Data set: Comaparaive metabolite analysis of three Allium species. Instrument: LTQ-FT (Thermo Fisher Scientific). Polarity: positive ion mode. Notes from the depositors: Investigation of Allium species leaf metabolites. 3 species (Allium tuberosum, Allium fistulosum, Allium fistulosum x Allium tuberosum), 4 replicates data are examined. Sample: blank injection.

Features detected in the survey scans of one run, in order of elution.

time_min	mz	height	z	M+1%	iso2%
17.76	267.236	1.2e4	-	-	-
17.82	811.387	1.0e4	-	-	-
17.85	274.006	5.5e4	-	-	-
17.85	610.304	1.2e4	-	-	-
17.85	480.164	1.0e4	-	-	-
17.88	249.206	2.6e4	-	-	-
17.88	279.159	1.3e4	-	-	-
17.88	464.134	1.2e4	-	-	-
17.88	305.003	1.2e4	-	-	-
17.91	142.097	4.5e4	-	-	-
17.97	195.088	2.4e4	-	-	-
17.97	519.138	1.7e4	-	-	-
17.97	239.212	1.1e4	-	-	-
18.00	628.207	9.9e3	-	-	-
18.03	539.607	1.6e4	-	-	-
18.03	1147.753	1.3e4	-	-	-
18.03	390.110	1.2e4	-	-	-
18.06	558.585	2.0e4	-	-	-
18.06	554.192	9.7e3	-	-	-
18.09	236.184	3.0e4	-	-	-
18.09	235.183	1.6e4	-	-	-
18.12	406.923	2.7e4	-	-	-
18.12	324.069	1.5e4	-	-	-
18.15	274.007	4.2e4	-	-	-
18.15	302.020	4.1e4	-	-	-
18.18	249.206	2.6e4	-	-	-
18.21	1146.749	2.7e4	-	-	-
18.21	584.203	1.7e4	-	-	-
18.21	353.022	1.5e4	-	-	-
18.21	613.164	1.4e4	-	-	-
18.21	208.082	1.2e4	-	-	-
18.24	302.020	4.6e4	-	-	-
18.24	307.998	2.2e4	-	-	-
18.27	432.020	2.5e4	-	-	-
18.27	224.186	2.3e4	-	-	-
18.27	282.101	1.5e4	-	-	-
18.27	480.163	1.2e4	-	-	-
18.30	241.074	4.0e4	-	-	-
18.30	308.269	1.3e4	-	-	-
18.30	460.033	1.2e4	-	-	-
18.33	387.014	2.2e4	-	-	-
18.39	249.206	2.5e4	-	-	-
18.39	554.184	1.7e4	-	-	-
18.42	142.097	4.3e4	-	-	-
18.42	279.159	1.4e4	-	-	-
18.45	539.622	2.0e4	-	-	-
18.45	223.015	1.7e4	-	-	-
18.45	198.185	1.5e4	-	-	-
18.45	380.022	1.1e4	-	-	-
18.48	630.190	2.8e4	-	-	-
18.48	359.747	1.7e4	-	-	-
18.48	199.988	9.4e3	-	-	-
18.51	540.611	2.8e4	-	-	-
18.54	249.206	3.0e4	-	-	-
18.54	810.447	1.3e4	-	-	-
18.54	610.303	1.2e4	-	-	-
18.56	208.082	1.1e4	-	-	-
18.56	386.019	9.8e3	-	-	-
18.60	613.932	2.6e4	-	-	-
18.60	294.264	1.4e4	-	-	-
18.60	1103.699	1.0e4	-	-	-
18.60	612.288	9.1e3	-	-	-
18.65	142.097	4.5e4	-	-	-
18.65	227.983	3.4e4	-	-	-
18.68	224.008	9.0e3	-	-	-
18.71	235.177	1.7e4	-	-	-
18.71	559.253	1.6e4	-	-	-
18.74	142.097	3.5e4	-	-	-
18.74	540.946	2.7e4	-	-	-
18.74	376.045	1.4e4	-	-	-
18.77	359.748	1.9e4	-	-	-
18.77	359.745	1.5e4	-	-	-
18.77	578.310	1.4e4	-	-	-
18.77	557.170	1.1e4	-	-	-
18.80	266.232	5.7e4	-	-	-
18.83	379.038	4.4e4	-	-	-
18.83	236.164	3.0e4	-	-	-
18.86	279.159	1.4e4	-	-	-
18.89	269.810	2.3e4	-	-	-
18.89	526.966	1.7e4	-	-	-
18.95	538.148	3.9e4	-	-	-
18.95	241.074	2.1e4	-	-	-
18.98	224.012	6.1e4	-	-	-
18.98	481.161	1.6e4	-	-	-
19.01	818.411	1.8e4	-	-	-
19.01	199.988	1.6e4	-	-	-
19.01	419.441	1.4e4	-	-	-
19.01	306.992	1.1e4	-	-	-
19.04	812.414	1.2e4	-	-	-
19.07	359.746	1.6e4	-	-	-
19.07	464.134	1.1e4	-	-	-
19.07	380.036	1.0e4	-	-	-
19.10	224.185	1.6e4	-	-	-
19.14	266.232	4.6e4	-	-	-
19.14	376.032	1.7e4	-	-	-
19.17	378.029	1.2e4	-	-	-
19.26	227.983	3.5e4	-	-	-
19.26	539.613	1.9e4	-	-	-
19.29	388.011	1.1e4	-	-	-
19.32	810.948	1.3e4	2	78	-
19.36	142.097	4.6e4	-	-	-
19.36	224.186	2.3e4	-	-	-
19.36	324.069	1.2e4	-	-	-
19.36	429.038	1.0e4	-	-	-
19.39	629.192	2.9e4	-	-	-
19.39	558.584	2.4e4	-	-	-
19.39	463.136	1.2e4	-	-	-
19.39	386.019	1.1e4	-	-	-
19.42	656.225	1.7e4	-	-	-
19.45	195.088	2.8e4	-	-	-
19.45	224.186	2.2e4	-	-	-
19.48	266.232	5.7e4	-	-	-
19.48	269.810	1.7e4	-	-	-
19.51	377.041	3.9e4	-	-	-
19.51	236.164	2.8e4	-	-	-
19.51	428.040	1.6e4	-	-	-
19.51	610.260	1.4e4	-	-	-
19.51	380.036	1.1e4	-	-	-
19.51	584.203	1.0e4	-	-	-
19.54	235.184	8.9e3	-	-	-
19.57	249.206	2.9e4	-	-	-
19.57	215.849	1.6e4	-	-	-
19.60	554.184	1.5e4	-	-	-
19.60	236.114	1.3e4	-	-	-
19.63	236.184	3.8e4	-	-	-
19.63	540.946	3.0e4	-	-	-
19.63	1146.750	2.3e4	-	-	-
19.63	539.619	1.9e4	-	-	-
19.63	308.995	1.2e4	-	-	-
19.66	142.098	4.1e4	-	-	-
19.66	481.161	1.3e4	-	-	-
19.69	811.435	1.5e4	-	-	-
19.69	305.003	1.0e4	-	-	-
19.69	537.157	1.0e4	-	-	-
19.72	249.206	2.7e4	-	-	-
19.72	223.015	2.2e4	-	-	-
19.72	198.185	1.7e4	-	-	-
19.72	199.988	1.0e4	-	-	-
19.76	241.074	4.3e4	-	-	-
19.76	308.002	1.4e4	-	-	-
19.79	610.294	2.4e4	-	-	-
19.79	526.966	2.0e4	-	-	-
19.79	464.130	1.9e4	-	-	-
19.82	142.097	4.4e4	-	-	-
19.82	357.061	3.7e4	-	-	-
19.82	190.071	1.6e4	-	-	-
19.85	282.101	2.4e4	-	-	-
19.88	382.029	1.4e4	-	-	-
19.91	629.192	2.6e4	-	-	-
19.91	613.164	1.5e4	-	-	-
19.91	1103.700	1.4e4	-	-	-
19.94	302.020	3.2e4	-	-	-
19.94	195.088	2.2e4	-	-	-
19.94	241.076	1.2e4	-	-	-
20.00	333.103	1.5e4	-	-	-
20.00	810.948	1.4e4	-	-	-
20.10	236.184	3.1e4	-	-	-
20.10	308.995	1.3e4	-	-	-
20.10	609.310	9.7e3	-	-	-
20.13	376.032	1.4e4	-	-	-
20.13	810.343	1.1e4	-	-	-
20.13	480.141	9.7e3	-	-	-
20.16	419.441	1.2e4	-	-	-
20.19	470.356	1.9e4	-	-	-
20.22	208.082	1.4e4	-	-	-
20.26	307.998	2.4e4	-	-	-
20.26	269.809	1.6e4	-	-	-
20.29	306.992	1.1e4	-	-	-
20.29	223.528	1.1e4	-	-	-
20.32	267.236	1.2e4	-	-	-
20.32	610.302	1.0e4	-	-	-
20.35	538.148	3.3e4	-	-	-
20.35	557.171	1.3e4	-	-	-
20.38	142.097	4.4e4	-	-	-
20.38	1147.085	1.7e4	-	-	-
20.38	390.111	9.8e3	-	-	-
20.41	554.184	1.8e4	-	-	-
20.41	308.002	1.7e4	-	-	-
20.41	568.191	1.5e4	-	-	-
20.41	681.590	1.2e4	-	-	-
20.41	384.019	1.1e4	-	-	-
20.47	526.966	2.4e4	-	-	-
20.47	142.098	1.2e4	-	-	-
20.47	428.045	1.1e4	-	-	-
20.51	377.041	4.1e4	-	-	-
20.51	584.203	9.7e3	-	-	-
20.54	480.164	1.0e4	-	-	-
20.57	227.983	2.2e4	-	-	-
20.57	590.059	1.1e4	-	-	-
20.60	613.598	2.2e4	-	-	-
20.60	198.185	1.6e4	-	-	-
20.60	378.029	1.0e4	-	-	-
20.60	378.043	9.6e3	-	-	-
20.63	629.199	1.1e4	-	-	-
20.66	266.233	4.6e4	-	-	-
20.66	308.996	8.9e3	-	-	-
20.69	142.097	4.5e4	-	-	-
20.72	302.020	4.3e4	-	-	-
20.72	195.087	2.1e4	-	-	-
20.72	508.188	9.8e3	-	-	-
